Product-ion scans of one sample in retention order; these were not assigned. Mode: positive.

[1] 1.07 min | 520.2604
	520.2589:34
	503.2298:100
	502.3175:7
	447.1763:8
	371.1941:5
	353.1980:9
	337.2791:6
	195.0341:6
	186.0795:13
	185.0768:13
	184.0723:26
	105.1121:4
	104.1097:6

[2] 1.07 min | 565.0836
	565.0899:11
	371.0552:100
	329.0086:14
	310.9964:5
	195.0365:28

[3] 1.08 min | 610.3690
	610.3723:100
	550.2045:4
	416.2362:2
	416.2118:5
	400.9814:2
	384.9804:3
	371.0922:3
	355.0765:15
	281.0537:6
	267.0007:2
	221.0787:4
	184.0737:49

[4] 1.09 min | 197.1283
	197.1269:100
	155.0818:39
	118.9742:5
	117.9732:17
	116.9689:85
	113.9520:12
	113.0465:9
	113.0353:53
	88.9519:5
	88.9446:4

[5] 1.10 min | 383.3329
	383.3320:100
	324.1873:2
	323.2393:1
	301.1458:3
	240.0935:4
	211.0878:3
	198.9592:13
	189.1622:2
	187.1450:3
	157.0961:2
	116.9700:3
	81.0701:1

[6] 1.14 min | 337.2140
	319.2612:9
	319.1906:9
	319.0083:20
	279.0945:35
	277.0240:8
	216.9433:7
	201.0454:5
	198.9544:10
	155.1092:9
	149.0261:15
	143.1557:35
	143.1164:4
	116.9715:11
	84.0851:9
	59.0643:100

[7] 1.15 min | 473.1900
	473.1849:12
	279.0947:11
	195.0362:100
	134.9800:5
	116.9687:16

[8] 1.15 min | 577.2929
	577.2916:97
	526.0221:6
	519.3304:6
	517.3152:8
	517.0201:8
	195.0365:12
	184.0734:100
	124.9982:12
	59.0704:5
	59.0633:9

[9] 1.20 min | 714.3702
	714.3734:20
	520.3406:100
	184.0733:35

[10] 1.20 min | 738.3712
	738.3710:17
	544.3419:100
	184.0740:25

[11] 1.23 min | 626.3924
	626.3963:5
	568.3431:100
	566.3102:5
	550.3288:4
	184.0731:12
	104.1076:5

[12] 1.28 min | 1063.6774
	1063.6765:100
	1060.2990:2
	647.4415:1
	623.4409:1
	544.3420:11
	526.3309:1
	520.3422:10
	502.3315:1
	184.0742:2

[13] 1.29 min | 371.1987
	371.2006:100
	355.0704:16
	329.0108:1
	281.0531:5
	267.0012:16
	250.9696:4
	215.0841:12
	211.0529:2
	195.0342:3
	159.0208:25
	147.1174:3
	147.0823:1
	141.0105:2
	116.9713:1
	95.0494:2
	83.0537:3
	73.0493:4
	71.0514:2
	57.0784:1

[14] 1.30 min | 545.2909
	543.6227:6
	527.3343:43
	185.0770:26
	184.0742:100
	125.0007:8
	105.1116:5
	104.1086:22
	86.0984:4

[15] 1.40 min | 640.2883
	640.2913:100
	638.2594:3
	605.0663:2
	579.1746:4
	558.2957:8
	542.3233:8
	537.2294:2
	537.1935:32
	527.0067:8
	510.9864:3
	478.2557:2
	465.1923:4
	455.0920:2
	262.0829:6
	203.0059:4
	104.1105:1

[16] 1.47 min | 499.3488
	499.3514:100
	497.7689:6
	481.3431:5
	187.0836:5
	186.1009:1
	186.0785:26
	185.0766:17
	184.0737:34
	127.0017:2
	125.0011:4
	87.1029:2
	86.0997:2
	59.0638:1

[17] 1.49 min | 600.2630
	600.2631:100
	559.1770:7
	559.1519:8
	518.3623:3
	518.3300:20
	459.2485:7
	59.0895:1
	59.0648:25

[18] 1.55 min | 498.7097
	496.7740:5
	480.3373:52
	315.2818:4
	186.0792:34
	185.0780:45
	184.0750:100
	125.0016:10
	105.1125:10
	104.1095:26
	86.0995:7

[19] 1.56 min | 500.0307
	498.3708:15
	481.3407:15
	443.2774:55
	315.2849:12
	187.0867:14
	186.0789:57
	185.0768:68
	184.0762:100
	127.0056:8
	124.9999:20
	105.1309:14
	105.1139:13
	104.1101:15

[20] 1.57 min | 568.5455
	550.3323:11
	509.2655:100
	184.0756:37
	146.9836:4
	104.1090:15

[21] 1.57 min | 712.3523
	712.3448:14
	692.2717:7
	518.3278:100
	459.2499:19

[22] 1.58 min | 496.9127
	478.3307:36
	313.2750:9
	184.0745:100
	125.0010:11
	104.1095:20
	86.0984:8

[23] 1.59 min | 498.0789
	480.3418:5
	479.3336:47
	314.2787:5
	185.0779:32
	184.0743:100
	125.0017:7
	105.1130:10
	104.1098:17
	86.0979:6

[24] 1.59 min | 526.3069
	526.3093:100
	478.2674:19
	419.1845:6
	398.1879:3
	262.0849:2
	203.0063:16
	104.1082:13
	86.1000:5

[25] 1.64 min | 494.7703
	479.3339:19
	478.3353:28
	477.3856:28
	464.2704:31
	435.1707:9
	229.0028:88
	184.0942:6
	184.0724:100
	136.9337:25
	125.0014:15
	104.1078:47

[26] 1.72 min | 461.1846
	461.1848:100
	433.1574:38
	405.1612:9
	405.1336:19
	401.1551:5
	400.9670:2
	377.0906:7
	349.0689:10
	321.0309:8
	297.1197:2
	279.1180:3
	271.2056:8
	256.9670:4
	245.0107:6
	223.0490:15
	205.0416:3
	195.0401:7
	159.0785:2
	159.0233:2
	147.1151:4
	57.0729:3

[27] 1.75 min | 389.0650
	389.0649:5
	371.0559:17
	195.0364:100
	134.9793:4
	116.9684:31

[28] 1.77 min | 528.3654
	528.3656:100
	504.3458:2
	498.7899:2
	478.3295:2
	469.2903:47
	425.2664:6
	345.3000:2
	339.3121:2
	339.2917:3
	240.0982:2
	161.0187:3
	104.1087:8

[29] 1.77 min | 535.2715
	535.2730:100
	477.2253:5
	476.2278:3
	475.1984:2
	435.1721:2
	414.9524:2
	339.2894:2
	240.1037:2
	104.1091:2
	59.0644:31

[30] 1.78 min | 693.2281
	693.2283:36
	499.2007:100
	457.1498:27
	217.0198:7

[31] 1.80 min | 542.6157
	512.7997:84
	507.3461:35
	506.3600:56
	506.2775:12
	505.3527:17
	504.3448:17
	502.7621:17
	502.2325:23
	501.1977:57
	483.2468:100
	322.2147:9
	240.0996:16
	195.0355:7
	192.9510:7
	184.0711:17
	163.1113:13
	162.9469:29
	146.9819:16
	105.1122:8
	104.1084:53
	86.1014:12

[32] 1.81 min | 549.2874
	549.2865:100
	490.2369:2
	489.2005:2
	435.1725:3
	184.0732:8
	183.0396:1
	59.0637:23

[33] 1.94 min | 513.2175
	513.2201:58
	457.1533:100
	319.1961:4
	232.9851:6
	184.0745:16

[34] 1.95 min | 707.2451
	707.2505:94
	513.2169:54
	457.1534:100
	427.0133:31
	217.0184:10

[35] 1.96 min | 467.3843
	467.3845:100
	450.3724:18
	195.0387:19
	132.0941:4
	116.9706:5
	59.0628:33

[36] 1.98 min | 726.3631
	726.3627:21
	532.3804:6
	532.3369:100
	473.2653:32

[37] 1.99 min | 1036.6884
	1036.6958:100
	1019.7103:32
	976.5560:3
	873.4404:2
	532.3616:2
	532.3320:3
	524.3748:3
	510.3570:22
	492.3484:2
	386.0725:1
	184.0763:2

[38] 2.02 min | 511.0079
	508.7540:6
	493.3487:11
	492.3474:43
	327.2891:5
	185.0781:5
	184.0741:100
	125.0009:8
	104.1085:22
	86.0986:5

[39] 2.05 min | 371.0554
	371.0561:80
	355.0715:100
	353.0475:7
	329.0091:19
	310.9981:11
	285.0099:6
	281.0526:14
	268.9513:7
	267.0000:77
	265.0196:4
	250.9681:15
	195.0367:71
	184.8569:5
	116.9686:39
	73.0491:19

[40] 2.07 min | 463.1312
	463.1337:9
	445.1230:8
	429.0921:5
	371.1031:29
	355.0718:30
	341.0215:6
	299.0644:6
	297.0836:44
	281.0523:100
	266.9998:15
	265.0215:8
	223.0640:70
	207.0325:38
	167.0558:4
	149.0450:10

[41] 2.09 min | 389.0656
	389.0667:5
	371.0574:17
	195.0367:100
	134.9793:5
	116.9688:33

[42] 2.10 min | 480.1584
	480.1583:5
	463.1327:30
	445.1235:12
	429.0897:5
	371.1029:34
	355.0707:27
	299.0642:7
	297.0840:52
	281.0521:100
	267.0010:12
	265.0211:5
	223.0645:69
	207.0328:39
	167.0549:6
	149.0453:9

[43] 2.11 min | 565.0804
	565.0821:9
	371.0570:100
	353.0440:4
	329.0083:11
	311.0010:5
	195.0371:23

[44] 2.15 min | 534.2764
	534.2781:58
	489.2110:5
	433.1565:100
	377.0938:20
	321.0301:9
	245.0009:9
	184.0761:35
	124.9999:10

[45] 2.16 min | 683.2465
	683.2497:95
	623.3481:5
	554.8432:13
	554.3442:7
	547.3638:7
	546.3535:10
	487.2821:4
	427.0116:17
	195.0368:100
	116.9683:7

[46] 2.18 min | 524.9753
	506.3619:9
	184.0737:100
	125.0004:7

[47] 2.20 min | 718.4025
	718.4031:19
	524.3729:100
	184.0735:31

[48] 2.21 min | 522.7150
	504.3494:48
	184.0736:100
	124.9998:18
	104.1080:17
	86.1025:5

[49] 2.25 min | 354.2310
	354.2336:17
	313.2029:12
	295.1962:100
	294.0107:4

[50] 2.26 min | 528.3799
	528.3862:100
	510.3772:11
	493.0800:9
	487.2212:12
	487.1964:4
	487.0345:4
	458.1671:14
	458.1418:4
	457.1547:11
	427.0178:58
	415.0398:4
	334.2006:4
	334.0962:6
	295.1959:5
	232.9767:6
	187.0793:8
	186.0774:12
	185.0770:12
	184.0738:20
	124.9994:3

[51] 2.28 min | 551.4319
	551.4303:70
	533.3765:10
	521.2665:6
	507.3611:7
	506.3690:9
	491.2320:23
	487.2820:16
	341.3051:13
	313.2043:10
	295.1960:100
	233.9900:4
	185.0784:17
	184.0740:86
	146.9845:5

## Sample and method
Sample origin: Rattus norvegicus
Method: QTOF positive mode
Material: plasma
Data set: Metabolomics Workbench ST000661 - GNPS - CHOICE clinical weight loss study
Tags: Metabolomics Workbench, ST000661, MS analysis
